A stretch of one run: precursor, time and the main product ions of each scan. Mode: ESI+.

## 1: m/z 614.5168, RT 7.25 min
100.1140[18%]  281.0120[3%]  563.3424[13%]  614.5154[100%]

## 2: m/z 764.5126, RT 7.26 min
124.9999[3%]  184.0732[100%]  185.0765[26%]  186.0771[13%]  494.3439[3%]  579.5330[14%]  762.1432[3%]  764.5129[10%]

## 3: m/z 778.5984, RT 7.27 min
59.0594[2%]  579.5336[72%]  720.5293[7%]  720.5624[21%]  778.6085[100%]

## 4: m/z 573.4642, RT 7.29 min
59.0631[31%]  573.4714[100%]

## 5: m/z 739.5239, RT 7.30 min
290.9333[4%]  413.2678[9%]  543.1734[6%]  568.2255[10%]  579.5329[44%]  579.5775[3%]  586.2196[26%]  599.2040[3%]  629.2585[5%]  680.5035[14%]  718.0087[5%]  739.5237[100%]

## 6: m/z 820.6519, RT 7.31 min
184.0732[13%]  760.5123[3%]  762.6019[100%]  820.6530[22%]

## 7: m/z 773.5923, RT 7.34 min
146.9829[3%]  184.0727[15%]  492.3380[5%]  579.5248[3%]  601.5023[2%]  601.5159[4%]  725.4860[2%]  725.5084[12%]  730.4321[5%]  762.6001[100%]  763.5974[12%]  773.5897[33%]

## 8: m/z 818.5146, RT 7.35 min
432.2250[2%]  445.1972[2%]  488.2491[4%]  715.4526[11%]  715.4864[6%]  758.4990[100%]  776.5170[2%]  818.5255[50%]

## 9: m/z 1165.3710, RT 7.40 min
601.5163[5%]  725.5112[10%]  784.5825[100%]  785.5869[6%]  1165.3782[66%]

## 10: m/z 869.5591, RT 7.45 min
579.5308[4%]  601.5156[6%]  725.5144[12%]  784.5836[60%]  825.5932[1%]  869.5624[100%]

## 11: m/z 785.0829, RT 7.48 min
146.9816[16%]  455.2539[5%]  579.5349[34%]  601.5168[69%]  602.5196[5%]  725.5093[100%]  726.5130[14%]  785.0846[20%]

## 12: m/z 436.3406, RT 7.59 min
149.0250[34%]  167.0412[18%]  271.9763[53%]  391.2859[100%]

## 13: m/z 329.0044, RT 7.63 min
80.9736[9%]  98.9843[100%]  176.9922[24%]  250.9902[11%]  252.9994[53%]  312.1715[6%]

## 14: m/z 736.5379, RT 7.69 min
74.0980[5%]  387.0022[2%]  611.2538[12%]  683.5491[6%]  701.5762[7%]  736.5403[100%]

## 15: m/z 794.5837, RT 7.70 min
132.1398[35%]  579.5259[3%]  699.2772[24%]  758.4667[3%]  794.5820[100%]

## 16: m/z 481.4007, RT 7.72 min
89.1135[9%]  257.0019[100%]  300.9944[65%]  481.3946[62%]

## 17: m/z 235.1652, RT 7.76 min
57.0792[8%]  98.9739[11%]  113.9511[51%]  156.9924[20%]  175.0088[7%]  179.1079[100%]

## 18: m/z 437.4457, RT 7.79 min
59.0598[4%]  71.0914[8%]  88.1136[57%]  149.0232[87%]  168.0339[24%]  256.9601[50%]  256.9783[44%]  350.3420[17%]  377.1773[27%]  377.2022[38%]  391.2866[27%]  392.2817[100%]  392.3105[11%]  420.3330[19%]

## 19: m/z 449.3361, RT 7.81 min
59.0632[100%]  310.9020[10%]

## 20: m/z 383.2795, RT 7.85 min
81.0733[6%]  147.1114[7%]  158.9622[16%]  262.9298[60%]  262.9790[30%]  322.9810[89%]  323.0010[100%]  323.1300[33%]  323.2325[78%]  338.9921[68%]  339.0127[11%]  339.0400[23%]  383.2796[85%]

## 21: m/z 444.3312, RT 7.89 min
89.0582[1%]  102.1300[2%]  121.0655[1%]  133.0859[3%]  165.0925[5%]  175.9126[2%]  185.1220[5%]  209.1146[3%]  233.1878[2%]  277.2151[3%]  297.2461[4%]  315.1773[28%]  315.2458[2%]  315.2635[2%]  318.0595[3%]  321.2441[1%]  323.9274[2%]  340.0116[2%]  371.2278[7%]  399.2328[6%]  427.3084[57%]  427.3542[1%]  427.3793[10%]  444.3301[100%]

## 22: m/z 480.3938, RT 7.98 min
88.1126[52%]  89.1171[16%]  90.1122[8%]  281.0513[3%]  372.9684[11%]  480.3983[100%]

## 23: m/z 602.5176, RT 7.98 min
88.1131[51%]  212.1196[9%]  417.2613[19%]  585.4183[6%]  602.5237[100%]

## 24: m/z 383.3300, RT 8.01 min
81.0688[18%]  88.1099[6%]  172.9838[21%]  204.9088[23%]  218.9477[40%]  256.9734[52%]  271.1543[100%]  322.9701[22%]  322.9849[39%]  323.0012[87%]  323.2226[29%]  341.2161[67%]

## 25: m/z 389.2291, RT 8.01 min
284.8817[4%]  328.9073[13%]  329.0301[13%]  389.2301[100%]

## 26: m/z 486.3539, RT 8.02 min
88.1110[18%]  486.3478[100%]

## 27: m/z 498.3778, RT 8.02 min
88.1099[10%]  344.9485[37%]  372.9680[100%]  413.2683[5%]  498.3718[63%]

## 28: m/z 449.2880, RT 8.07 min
59.0634[37%]  449.2945[100%]

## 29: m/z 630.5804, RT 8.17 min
55.0549[1%]  83.0873[1%]  100.1123[16%]  317.1405[1%]  630.5817[100%]

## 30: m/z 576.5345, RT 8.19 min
102.1281[2%]  133.0841[2%]  163.1088[1%]  165.0942[1%]  177.1149[1%]  209.1129[1%]  233.1913[2%]  255.1657[1%]  277.2156[2%]  321.2446[1%]  447.2532[2%]  455.1862[1%]  515.3439[1%]  516.2301[1%]  516.2645[1%]  559.3820[11%]  574.5537[1%]  576.5340[100%]

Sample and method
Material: lipid standards
Method: QTOF positive mode
Run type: standard
Data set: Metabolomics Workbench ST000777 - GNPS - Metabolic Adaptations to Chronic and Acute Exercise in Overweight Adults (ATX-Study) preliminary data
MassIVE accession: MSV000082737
